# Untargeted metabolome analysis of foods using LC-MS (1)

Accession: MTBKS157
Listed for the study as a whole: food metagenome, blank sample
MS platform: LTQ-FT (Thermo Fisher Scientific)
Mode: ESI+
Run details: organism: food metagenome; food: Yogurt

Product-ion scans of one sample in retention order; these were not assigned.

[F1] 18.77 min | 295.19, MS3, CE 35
{129.972, 11}; {148.025, 19}; {242.708, 9}; {252.192, 13}; {265.317, 9}; {270.337, 15};
{274.074, 18}; {279.931, 10}; {282.869, 11}; {289.142, 100}

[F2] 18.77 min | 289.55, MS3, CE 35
{129.971, 41}; {246.673, 45}; {256.931, 29}; {258.306, 27}; {267.869, 100}; {268.607, 60};
{279.788, 40}; {281.284, 60}; {283.085, 65}; {283.965, 27}

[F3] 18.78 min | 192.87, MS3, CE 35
{146.929, 5}; {174.901, 100}

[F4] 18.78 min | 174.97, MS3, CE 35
{129.017, 33}; {146.925, 100}; {156.753, 34}

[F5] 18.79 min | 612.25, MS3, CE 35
{354.238, 21}; {355.223, 11}; {369.101, 45}; {372.136, 31}; {483.223, 12}; {484.249, 63};
{577.357, 9}; {593.520, 13}; {594.240, 100}; {595.146, 23}

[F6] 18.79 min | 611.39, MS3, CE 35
{225.194, 10}; {354.196, 11}; {369.071, 19}; {371.310, 7}; {465.274, 26}; {482.682, 6};
{483.330, 12}; {577.348, 10}; {593.460, 22}; {594.383, 100}

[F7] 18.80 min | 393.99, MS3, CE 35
{201.981, 53}; {232.079, 6}; {241.935, 9}; {259.903, 14}; {285.832, 19}; {304.034, 67};
{329.927, 58}; {331.962, 17}; {347.931, 100}; {375.929, 10}

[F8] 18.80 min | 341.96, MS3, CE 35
{268.439, 8}; {290.138, 46}; {290.921, 13}; {297.331, 12}; {306.396, 12}; {312.402, 18};
{325.049, 31}; {325.742, 11}; {333.379, 100}; {334.279, 14}

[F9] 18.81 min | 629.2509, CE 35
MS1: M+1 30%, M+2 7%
{261.193, 8}; {354.187, 8}; {369.217, 19}; {372.212, 11}; {483.195, 40}; {484.249, 31};
{501.136, 8}; {594.215, 25}; {611.313, 61}; {612.253, 100}

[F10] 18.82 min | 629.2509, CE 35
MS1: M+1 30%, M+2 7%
{261.154, 6}; {369.186, 11}; {372.237, 9}; {483.229, 31}; {484.271, 26}; {594.237, 21};
{595.255, 8}; {611.313, 49}; {612.287, 100}; {613.240, 19}

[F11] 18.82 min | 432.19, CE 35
{135.979, 4}; {146.916, 3}; {164.935, 17}; {166.168, 2}; {181.978, 100}; {382.824, 3};
{400.407, 9}; {422.437, 3}; {423.382, 4}

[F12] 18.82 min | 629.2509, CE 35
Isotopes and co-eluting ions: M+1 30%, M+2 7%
{371.115, 6}; {373.244, 9}; {483.282, 6}; {484.263, 12}; {485.215, 24}; {486.279, 19};
{596.226, 17}; {612.544, 10}; {613.312, 54}; {614.260, 100}

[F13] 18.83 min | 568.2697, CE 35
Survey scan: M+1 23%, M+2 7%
{318.114, 100}; {376.084, 63}; {397.428, 58}; {501.440, 41}; {517.176, 60}; {522.765, 38};
{523.904, 33}; {550.251, 54}; {555.682, 39}; {558.808, 84}

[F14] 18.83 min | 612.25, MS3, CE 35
{354.203, 31}; {355.273, 13}; {369.258, 34}; {372.213, 26}; {465.305, 11}; {466.280, 7};
{483.278, 11}; {484.233, 63}; {594.212, 100}; {595.175, 16}

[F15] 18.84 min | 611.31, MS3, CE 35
{225.162, 10}; {337.140, 10}; {354.225, 26}; {369.246, 15}; {465.317, 31}; {482.677, 6};
{483.365, 18}; {576.306, 8}; {577.383, 9}; {594.267, 100}

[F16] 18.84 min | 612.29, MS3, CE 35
{354.154, 29}; {355.189, 13}; {369.220, 50}; {372.251, 29}; {466.197, 10}; {483.255, 11};
{484.223, 81}; {577.294, 12}; {594.253, 100}; {595.276, 36}

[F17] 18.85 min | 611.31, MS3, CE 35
{224.994, 12}; {354.045, 10}; {369.139, 21}; {371.343, 6}; {465.089, 18}; {483.210, 19};
{500.431, 6}; {576.418, 8}; {593.678, 24}; {594.379, 100}

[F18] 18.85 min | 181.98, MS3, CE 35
{135.948, 11}; {165.014, 100}

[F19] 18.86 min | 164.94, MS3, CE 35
{119.081, 25}; {122.940, 15}; {147.011, 100}

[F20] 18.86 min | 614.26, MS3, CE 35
{355.219, 17}; {356.224, 17}; {370.253, 22}; {371.310, 13}; {372.367, 15}; {374.130, 26};
{485.097, 30}; {486.206, 77}; {596.333, 100}; {597.134, 21}

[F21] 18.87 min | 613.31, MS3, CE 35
{337.103, 9}; {355.167, 15}; {371.147, 12}; {372.163, 13}; {466.375, 12}; {467.326, 22};
{484.266, 23}; {485.261, 27}; {595.237, 38}; {596.261, 100}

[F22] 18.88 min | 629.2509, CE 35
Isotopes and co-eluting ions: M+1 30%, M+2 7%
{354.184, 7}; {369.119, 15}; {372.311, 13}; {389.274, 7}; {455.181, 6}; {483.231, 40};
{484.300, 30}; {594.163, 26}; {611.330, 60}; {612.237, 100}

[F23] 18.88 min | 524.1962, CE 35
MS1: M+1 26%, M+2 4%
{162.834, 5}; {165.017, 17}; {182.021, 100}; {324.862, 20}; {342.942, 13}

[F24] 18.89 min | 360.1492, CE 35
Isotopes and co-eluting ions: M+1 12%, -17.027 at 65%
{162.979, 4}; {306.683, 10}; {316.190, 3}; {324.776, 37}; {342.222, 8}; {342.901, 100};
{350.227, 12}; {351.126, 5}; {351.873, 28}; {353.303, 5}

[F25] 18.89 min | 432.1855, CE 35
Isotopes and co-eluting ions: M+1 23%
{136.095, 6}; {147.075, 3}; {165.052, 15}; {182.017, 100}

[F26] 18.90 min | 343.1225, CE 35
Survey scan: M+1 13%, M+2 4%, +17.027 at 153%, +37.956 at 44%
{162.948, 13}; {180.883, 10}; {253.017, 4}; {315.795, 7}; {324.935, 100}; {326.209, 17};
{327.156, 10}; {331.717, 62}; {334.964, 10}; {336.714, 7}

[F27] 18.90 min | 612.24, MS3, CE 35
{241.248, 8}; {351.335, 7}; {354.228, 28}; {355.252, 10}; {369.189, 43}; {372.179, 32};
{483.470, 14}; {484.222, 43}; {500.315, 8}; {594.360, 100}

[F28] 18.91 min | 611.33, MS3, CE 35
{225.034, 8}; {354.118, 18}; {369.343, 16}; {465.220, 29}; {482.683, 7}; {483.374, 11};
{500.403, 6}; {567.383, 7}; {576.060, 6}; {594.307, 100}

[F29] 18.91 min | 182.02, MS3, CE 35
{136.008, 13}; {165.012, 100}

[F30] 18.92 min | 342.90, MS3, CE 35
{271.145, 71}; {273.211, 54}; {324.995, 100}

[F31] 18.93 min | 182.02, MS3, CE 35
{136.011, 12}; {165.006, 100}

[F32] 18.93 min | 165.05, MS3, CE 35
{118.838, 60}; {123.041, 100}; {147.043, 96}

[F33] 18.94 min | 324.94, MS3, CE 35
{162.911, 100}; {305.017, 87}

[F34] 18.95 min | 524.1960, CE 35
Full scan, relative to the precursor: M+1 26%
{162.899, 7}; {164.983, 12}; {181.980, 100}; {324.855, 17}; {342.955, 12}; {506.208, 3}

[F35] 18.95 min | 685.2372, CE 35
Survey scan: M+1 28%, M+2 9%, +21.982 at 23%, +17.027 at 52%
{306.952, 20}; {324.984, 54}; {343.012, 38}; {514.106, 57}; {522.575, 26}; {559.371, 14};
{641.219, 39}; {648.850, 60}; {666.320, 18}; {667.042, 100}

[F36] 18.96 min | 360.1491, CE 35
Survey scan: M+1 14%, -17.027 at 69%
{162.820, 3}; {288.829, 3}; {306.221, 8}; {306.867, 10}; {325.044, 26}; {342.956, 100};
{351.663, 9}; {352.335, 4}

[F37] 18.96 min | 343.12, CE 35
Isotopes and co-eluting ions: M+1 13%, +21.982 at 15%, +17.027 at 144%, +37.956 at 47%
{162.857, 11}; {181.081, 3}; {184.960, 3}; {307.121, 5}; {316.163, 3}; {324.881, 100};
{333.203, 6}; {336.662, 4}

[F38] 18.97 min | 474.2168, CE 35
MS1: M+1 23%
{162.816, 32}; {181.032, 3}; {271.042, 2}; {288.803, 7}; {306.944, 5}; {325.092, 100};
{343.001, 38}; {455.866, 3}

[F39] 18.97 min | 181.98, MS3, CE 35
{136.094, 18}; {165.051, 100}

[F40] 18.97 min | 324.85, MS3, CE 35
{162.821, 100}

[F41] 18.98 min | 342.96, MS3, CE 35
{163.174, 18}; {180.489, 15}; {271.294, 29}; {324.979, 100}

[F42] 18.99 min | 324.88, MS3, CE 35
{144.744, 16}; {162.733, 60}; {209.061, 24}; {217.238, 15}; {283.389, 14}; {302.749, 100};
{307.378, 34}

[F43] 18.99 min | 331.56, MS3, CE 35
{147.133, 58}; {295.296, 100}; {300.207, 76}; {306.274, 94}; {316.656, 72}

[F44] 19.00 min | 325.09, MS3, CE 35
{144.762, 24}; {155.836, 20}; {162.874, 100}; {271.196, 17}; {288.711, 31}

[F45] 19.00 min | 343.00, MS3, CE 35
{270.833, 31}; {324.941, 100}; {337.656, 18}

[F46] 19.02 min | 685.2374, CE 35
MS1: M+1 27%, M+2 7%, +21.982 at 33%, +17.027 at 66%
{324.845, 88}; {342.884, 100}; {430.365, 9}; {486.997, 34}; {497.423, 29}; {513.237, 38};
{546.830, 16}; {555.416, 9}; {666.413, 18}; {667.095, 16}

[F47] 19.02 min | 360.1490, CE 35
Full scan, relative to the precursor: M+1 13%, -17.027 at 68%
{162.904, 3}; {288.841, 3}; {324.244, 2}; {324.956, 15}; {342.860, 100}; {351.743, 2}

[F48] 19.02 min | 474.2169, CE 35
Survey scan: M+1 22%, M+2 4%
{145.119, 2}; {162.925, 24}; {180.147, 6}; {180.867, 3}; {270.918, 7}; {289.054, 3};
{324.933, 100}; {342.994, 63}; {455.874, 3}

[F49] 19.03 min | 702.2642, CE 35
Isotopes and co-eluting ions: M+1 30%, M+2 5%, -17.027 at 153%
{308.122, 26}; {356.176, 29}; {423.227, 45}; {440.514, 50}; {555.239, 21}; {582.089, 21};
{586.321, 21}; {587.315, 100}; {604.530, 46}; {684.978, 41}

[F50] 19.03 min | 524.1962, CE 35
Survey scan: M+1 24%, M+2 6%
{162.981, 9}; {165.062, 12}; {182.085, 100}; {324.874, 24}; {342.912, 13}; {506.294, 5}

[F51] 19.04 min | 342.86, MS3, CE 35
{208.438, 100}; {324.748, 41}; {331.886, 19}

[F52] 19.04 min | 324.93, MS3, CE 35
{126.934, 35}; {144.848, 100}; {162.398, 16}; {163.101, 59}; {307.181, 34}

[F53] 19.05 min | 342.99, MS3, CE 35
{163.136, 29}; {306.234, 87}; {306.887, 15}; {324.749, 100}; {325.352, 14}

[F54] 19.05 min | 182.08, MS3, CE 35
{135.941, 18}; {153.898, 3}; {165.052, 100}

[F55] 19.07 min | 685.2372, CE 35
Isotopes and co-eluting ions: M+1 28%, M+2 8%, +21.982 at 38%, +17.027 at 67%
{306.672, 14}; {325.091, 47}; {342.315, 49}; {343.034, 79}; {412.119, 26}; {487.067, 42};
{505.060, 39}; {594.773, 26}; {648.911, 88}; {666.886, 100}

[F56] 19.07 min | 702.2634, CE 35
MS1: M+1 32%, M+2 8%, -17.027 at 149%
{424.294, 39}; {457.166, 100}; {528.334, 27}; {530.762, 34}; {538.057, 19}; {587.673, 18};
{604.635, 53}; {683.908, 26}; {684.978, 51}; {692.875, 9}

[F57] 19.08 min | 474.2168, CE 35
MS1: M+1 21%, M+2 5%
{144.872, 3}; {162.837, 28}; {180.899, 3}; {271.119, 4}; {288.801, 3}; {306.779, 7};
{324.941, 100}; {342.912, 47}; {456.445, 4}

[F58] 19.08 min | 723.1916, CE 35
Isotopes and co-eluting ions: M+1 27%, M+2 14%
{381.157, 100}; {624.406, 19}

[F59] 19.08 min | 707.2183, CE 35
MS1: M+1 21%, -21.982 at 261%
{297.141, 4}; {337.211, 3}; {365.158, 100}; {505.235, 12}; {506.336, 13}; {507.453, 4};
{585.554, 3}; {586.580, 3}; {689.037, 4}

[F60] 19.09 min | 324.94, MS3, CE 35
{161.856, 48}; {306.792, 100}

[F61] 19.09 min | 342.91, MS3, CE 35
{324.779, 100}

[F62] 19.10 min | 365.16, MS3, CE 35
{185.063, 5}; {202.904, 2}; {305.141, 100}; {347.223, 57}

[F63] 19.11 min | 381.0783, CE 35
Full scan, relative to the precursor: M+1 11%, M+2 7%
{233.076, 20}; {235.129, 24}; {249.079, 48}; {262.878, 23}; {312.176, 18}; {314.312, 28};
{362.904, 100}; {363.779, 30}; {372.204, 51}; {374.708, 71}

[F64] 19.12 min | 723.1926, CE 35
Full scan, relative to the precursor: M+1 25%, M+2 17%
{381.116, 100}; {381.807, 9}; {519.310, 13}; {663.044, 10}

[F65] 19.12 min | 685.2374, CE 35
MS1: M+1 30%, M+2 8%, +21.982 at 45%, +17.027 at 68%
{343.861, 18}; {395.721, 15}; {435.121, 14}; {460.481, 11}; {486.986, 21}; {618.127, 19};
{626.475, 37}; {656.224, 35}; {668.069, 100}; {677.878, 18}

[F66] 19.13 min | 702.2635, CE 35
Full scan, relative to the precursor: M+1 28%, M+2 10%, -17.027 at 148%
{429.323, 12}; {522.813, 40}; {555.302, 45}; {569.903, 60}; {605.507, 47}; {686.649, 100}

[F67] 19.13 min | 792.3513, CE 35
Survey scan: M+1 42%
{282.203, 9}; {465.255, 81}; {574.065, 8}; {575.368, 13}; {592.458, 25}; {593.468, 11};
{739.426, 8}; {756.371, 12}; {757.141, 11}; {774.424, 100}

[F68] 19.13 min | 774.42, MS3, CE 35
{310.308, 11}; {465.411, 12}; {529.491, 6}; {575.533, 9}; {592.535, 4}; {609.369, 22};
{683.508, 10}; {710.546, 100}; {756.469, 41}; {757.324, 12}

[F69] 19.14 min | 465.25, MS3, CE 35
{132.602, 8}; {267.172, 100}; {300.267, 14}; {360.173, 9}; {365.125, 18}; {378.292, 11};
{401.473, 68}; {421.325, 10}; {429.365, 44}; {447.275, 99}

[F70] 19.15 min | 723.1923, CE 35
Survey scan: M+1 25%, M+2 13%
{381.182, 100}; {662.921, 17}

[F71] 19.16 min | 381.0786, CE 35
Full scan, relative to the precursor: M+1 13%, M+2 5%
{249.134, 87}; {250.941, 51}; {262.845, 23}; {290.768, 100}; {297.371, 47}; {322.344, 69};
{333.899, 88}; {338.673, 37}; {350.925, 54}; {362.884, 19}

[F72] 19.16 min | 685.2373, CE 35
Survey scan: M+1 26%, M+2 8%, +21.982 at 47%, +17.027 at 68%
{325.294, 51}; {371.411, 30}; {430.161, 69}; {471.427, 55}; {479.872, 100}; {498.089, 73};
{514.881, 49}; {567.889, 52}; {626.675, 90}; {667.741, 46}

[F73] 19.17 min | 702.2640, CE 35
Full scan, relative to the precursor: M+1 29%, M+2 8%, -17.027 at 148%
{337.531, 44}; {365.247, 100}; {660.229, 80}; {686.282, 86}

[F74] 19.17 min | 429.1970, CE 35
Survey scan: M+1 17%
{156.991, 7}; {184.978, 19}; {245.125, 100}; {264.195, 4}; {282.276, 15}; {342.179, 14};
{411.298, 20}; {416.433, 2}

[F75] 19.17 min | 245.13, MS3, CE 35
{148.001, 100}; {198.985, 55}; {227.198, 94}

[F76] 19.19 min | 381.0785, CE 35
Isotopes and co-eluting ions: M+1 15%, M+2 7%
{233.079, 25}; {290.270, 63}; {325.917, 20}; {332.776, 78}; {340.152, 14}; {341.169, 32};
{357.732, 34}; {362.738, 99}; {373.002, 24}; {374.419, 100}

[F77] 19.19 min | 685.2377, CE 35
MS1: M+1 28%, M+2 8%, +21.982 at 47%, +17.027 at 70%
{343.095, 37}; {344.149, 76}; {588.178, 100}; {595.736, 23}; {626.471, 47}; {627.539, 70};
{659.728, 84}; {664.686, 49}; {667.795, 37}; {669.295, 29}

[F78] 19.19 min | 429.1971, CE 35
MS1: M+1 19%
{157.089, 5}; {185.048, 21}; {245.195, 100}; {264.264, 3}; {282.151, 8}; {342.162, 13};
{393.324, 2}; {411.309, 17}

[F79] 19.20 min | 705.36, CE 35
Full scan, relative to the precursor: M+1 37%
{297.296, 20}; {362.705, 5}; {384.369, 3}; {487.283, 4}; {505.294, 100}; {533.239, 2};
{534.044, 7}; {548.166, 5}; {584.482, 18}; {687.324, 8}

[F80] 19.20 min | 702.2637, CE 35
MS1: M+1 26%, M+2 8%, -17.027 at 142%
{397.207, 48}; {523.121, 44}; {571.156, 23}; {604.400, 57}; {625.442, 100}; {638.336, 39};
{660.903, 21}; {685.346, 67}; {686.635, 78}; {690.384, 68}

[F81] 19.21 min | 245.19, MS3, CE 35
{70.143, 5}; {116.141, 8}; {147.793, 100}; {157.992, 13}; {199.182, 5}; {212.758, 7};
{227.028, 35}

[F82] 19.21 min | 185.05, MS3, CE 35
{156.934, 100}

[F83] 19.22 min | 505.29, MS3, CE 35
{200.073, 20}; {228.097, 16}; {297.223, 76}; {319.027, 14}; {337.136, 24}; {382.206, 24};
{384.223, 82}; {408.184, 30}; {469.358, 43}; {487.336, 100}

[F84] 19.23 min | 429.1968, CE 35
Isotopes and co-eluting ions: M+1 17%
{156.990, 7}; {184.964, 21}; {245.219, 100}; {264.181, 4}; {282.157, 8}; {342.241, 13};
{376.139, 2}; {411.262, 15}

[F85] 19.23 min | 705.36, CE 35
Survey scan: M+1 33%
{297.312, 17}; {337.248, 3}; {384.383, 3}; {487.287, 9}; {497.206, 3}; {505.300, 100};
{533.578, 24}; {548.329, 3}; {584.510, 13}; {687.561, 8}

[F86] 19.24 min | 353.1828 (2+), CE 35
{173.064, 15}; {201.061, 29}; {253.255, 9}; {334.950, 3}; {505.308, 100}

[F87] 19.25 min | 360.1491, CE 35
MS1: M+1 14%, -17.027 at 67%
{147.987, 2}; {271.056, 5}; {296.701, 3}; {325.759, 14}; {327.934, 3}; {342.731, 3};
{344.009, 100}; {351.745, 12}

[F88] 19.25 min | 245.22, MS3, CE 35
{70.118, 5}; {115.911, 14}; {148.055, 100}; {199.209, 26}; {227.095, 87}

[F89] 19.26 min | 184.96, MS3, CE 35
{115.758, 9}; {157.068, 100}

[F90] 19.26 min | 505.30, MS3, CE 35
{153.118, 9}; {297.106, 33}; {304.162, 11}; {315.034, 14}; {337.358, 42}; {359.166, 21};
{383.403, 13}; {384.160, 61}; {384.804, 12}; {487.335, 100}

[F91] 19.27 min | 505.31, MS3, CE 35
{169.004, 16}; {297.184, 100}; {337.268, 60}; {348.217, 22}; {366.177, 12}; {379.253, 7};
{384.290, 96}; {418.268, 8}; {469.283, 14}; {487.357, 79}

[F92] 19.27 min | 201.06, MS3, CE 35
{141.984, 15}; {166.459, 8}; {173.041, 100}

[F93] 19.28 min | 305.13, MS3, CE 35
{245.161, 100}; {275.338, 3}

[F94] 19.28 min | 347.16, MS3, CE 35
{185.102, 74}; {202.975, 100}; {284.822, 37}; {329.460, 10}

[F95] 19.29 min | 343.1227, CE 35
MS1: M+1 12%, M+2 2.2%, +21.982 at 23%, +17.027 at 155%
{162.844, 8}; {180.795, 3}; {306.964, 3}; {324.866, 100}; {327.101, 26}; {336.652, 4}

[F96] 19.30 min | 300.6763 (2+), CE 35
{143.095, 13}; {170.936, 15}; {242.102, 5}; {256.283, 23}; {277.785, 11}; {291.917, 27};
{414.290, 7}; {430.348, 100}; {431.415, 18}; {529.487, 6}

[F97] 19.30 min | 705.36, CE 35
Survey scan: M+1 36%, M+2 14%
{297.237, 21}; {362.165, 3}; {362.863, 4}; {472.455, 3}; {487.407, 3}; {505.377, 100};
{533.062, 6}; {533.698, 10}; {584.432, 23}; {687.369, 13}

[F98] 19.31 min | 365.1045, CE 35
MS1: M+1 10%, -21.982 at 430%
{203.067, 10}; {245.153, 4}; {305.054, 100}; {306.169, 5}; {340.739, 8}; {347.194, 82};
{348.102, 4}

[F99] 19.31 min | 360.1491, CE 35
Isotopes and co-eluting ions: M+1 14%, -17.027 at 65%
{191.069, 3}; {198.851, 5}; {258.861, 3}; {297.045, 3}; {315.049, 5}; {325.987, 29};
{333.162, 4}; {343.374, 45}; {344.097, 100}; {353.259, 4}

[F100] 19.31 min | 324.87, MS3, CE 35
{162.790, 61}; {277.052, 88}; {305.021, 100}
